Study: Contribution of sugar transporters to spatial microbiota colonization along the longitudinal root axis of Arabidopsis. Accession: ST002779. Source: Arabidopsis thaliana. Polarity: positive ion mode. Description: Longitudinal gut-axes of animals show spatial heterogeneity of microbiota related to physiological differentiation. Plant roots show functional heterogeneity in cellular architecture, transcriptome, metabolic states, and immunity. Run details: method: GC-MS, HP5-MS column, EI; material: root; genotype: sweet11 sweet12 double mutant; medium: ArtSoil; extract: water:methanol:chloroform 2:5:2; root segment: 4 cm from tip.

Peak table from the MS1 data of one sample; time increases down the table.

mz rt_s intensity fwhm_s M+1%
133.0 908 5.8e3 2 -
205.0 908 4.9e3 2 -
191.0 908 4.7e3 3 -
369.1 908 3.4e3 1 40
145.0 908 3.3e3 2 -
279.0 908 3.2e3 1 -
533.0 908 2.7e3 1 -
193.0 908 2.4e3 2 -
339.0 908 2.4e3 2 -
250.9 908 2.4e3 2 -
477.0 908 2.3e3 1 40
489.1 908 2.0e3 2 47
206.0 908 1.8e3 2 -
487.1 908 1.8e3 2 -
322.9 908 1.7e3 2 27
191.9 908 1.7e3 2 -
505.1 908 1.6e4 2 35
326.9 908 9.9e3 2 31
461.0 908 9.5e3 1 43
401.0 908 7.9e3 2 41
325.0 908 7.1e3 2 -
475.0 908 7.0e3 1 43
265.0 908 6.4e3 1 25
459.0 908 3.7e3 2 -
462.9 908 3.1e3 2 39
249.0 908 2.5e3 1 30
384.9 908 2.4e3 1 -
459.9 908 1.9e3 2 -
285.0 908 1.9e3 2 32
87.0 908 1.7e3 4 -
413.0 908 1.7e3 2 -
266.1 910 2.2e3 2 -
361.1 910 1.9e3 2 34
217.1 910 6.1e3 2 -
129.0 910 4.1e3 2 -
97.0 916 2.0e3 3 -
85.1 916 5.1e3 2 -
113.0 916 1.7e3 2 -
71.1 916 6.0e3 2 -
99.1 916 2.2e3 2 -
